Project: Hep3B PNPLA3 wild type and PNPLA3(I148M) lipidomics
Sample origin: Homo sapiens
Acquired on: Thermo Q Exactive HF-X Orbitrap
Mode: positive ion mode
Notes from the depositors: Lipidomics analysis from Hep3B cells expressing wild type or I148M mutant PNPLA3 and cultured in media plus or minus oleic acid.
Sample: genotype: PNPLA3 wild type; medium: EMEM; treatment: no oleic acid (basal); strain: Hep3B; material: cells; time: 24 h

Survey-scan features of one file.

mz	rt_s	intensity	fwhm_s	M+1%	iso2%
727.6695	628	9.4e5	14	74	-
1050.6933	628	7.7e5	6	-	-
311.2576	628	7.6e5	15	-	-
386.3412	628	7.1e5	10	-	-
438.3787	628	6.8e5	23	-	-
1493.0754	628	6.5e5	8	-	-
702.6510	628	6.7e6	13	-	-
702.5067	628	6.3e6	7	-	-
797.5301	628	5.9e6	10	57	-
862.6248	628	4.6e6	9	56	-
603.5322	628	2.1e6	14	-	-
734.5331	628	1.9e6	8	41	-
716.5679	628	1.5e6	9	51	-
691.5740	628	1.5e6	13	49	-
1555.0931	628	1.1e6	20	102	86
573.4880	628	8.0e5	7	-	-
1581.1076	628	7.9e5	5	-	-
520.5088	628	5.8e5	8	-	-
707.6055	629	2.5e6	14	-	-
683.6087	629	2.3e6	16	42	-
816.5486	629	1.5e6	7	43	-
745.6560	629	1.3e6	16	33	-
1567.1161	629	1.1e6	10	79	83
698.5558	629	1.1e6	10	-	-
1531.0958	629	9.4e5	6	105	-
1519.0922	629	9.2e5	5	-	-
734.5664	629	8.2e5	12	-	-
652.5385	629	5.6e5	4	-	-
750.5648	630	6.5e6	11	45	-
884.6071	630	1.2e6	13	-	-
688.5210	630	8.6e5	21	-	-
909.5438	630	7.7e5	6	-	-
339.3129	630	6.1e5	4	-	-
820.5169	630	5.7e5	6	-	-
755.5571	631	3.6e6	7	-	-
690.5415	631	1.4e6	11	46	-
835.5878	631	1.0e6	26	-	-
756.6154	631	9.4e5	9	-	-
813.4972	631	8.6e5	10	-	-
265.2524	631	7.4e5	14	-	-
667.6606	632	1.2e6	12	-	-
740.5579	632	1.1e6	6	-	-
647.6455	632	6.4e5	12	-	-
718.6420	633	8.9e5	22	-	-
790.5374	634	1.9e6	14	50	-
748.5105	635	4.7e6	14	-	-
1478.1145	635	4.4e6	6	81	36
1500.0976	635	1.1e6	8	-	-
709.5829	635	9.9e5	9	-	-
391.7771	635	9.1e5	9	-	-
1421.1054	635	8.7e5	6	-	-
743.5337	635	8.1e5	7	-	-
890.5746	636	7.1e6	5	49	17
613.5189	636	5.7e6	6	48	-
873.5501	636	2.1e6	6	61	-
703.4605	636	2.0e6	8	-	-
611.5025	636	1.3e6	5	-	-
808.5087	636	1.1e6	9	-	-
1459.1209	637	2.9e6	8	63	-
916.5898	637	1.9e6	9	73	-
639.5328	637	1.9e6	7	-	-
1455.0887	637	1.6e6	4	102	70
1434.1069	637	1.4e6	7	75	-
1443.0904	637	1.0e6	4	-	-
1486.1335	637	9.7e5	6	-	-
1428.1240	637	4.0e6	6	92	36
685.5672	637	3.4e6	11	50	-
742.5299	637	2.4e6	15	-	-
1077.3401	637	1.6e6	7	-	-
722.5470	637	1.5e6	7	134	-
1483.1207	637	1.3e6	9	107	-
1447.1270	638	2.3e6	8	91	-
1065.8484	638	9.7e5	6	112	-
698.1512	639	6.6e6	10	-	-
709.0608	639	6.5e6	10	-	-
699.1429	639	2.9e6	10	-	-
710.0757	639	2.7e6	11	-	-
703.2303	639	2.2e6	6	76	-
749.5152	639	1.9e6	14	-	-
1433.1023	639	1.9e6	10	-	-
703.7087	639	1.7e6	10	-	-
1077.8403	639	9.7e5	6	-	-
742.5616	640	7.5e6	8	39	-
667.6134	640	4.5e6	11	51	-
707.5849	640	3.6e6	10	-	-
1467.1021	640	1.7e6	7	-	-
1445.1259	641	5.0e6	6	88	-
569.5419	641	3.3e6	6	-	-
214.3618	641	2.8e6	8	-	-
1469.1119	641	1.3e6	6	-	-
725.5186	641	9.8e5	10	-	-
1531.1172	642	1.4e6	5	69	-
365.3048	642	1.3e6	17	-	-
716.5151	642	8.6e5	4	-	-
594.4869	642	7.9e5	5	-	-
536.5039	643	6.6e6	4	29	-
518.4926	643	6.2e6	5	41	-
776.5810	643	4.3e6	7	40	-
376.3950	643	4.0e6	4	-	-
702.6521	643	2.8e6	10	-	-
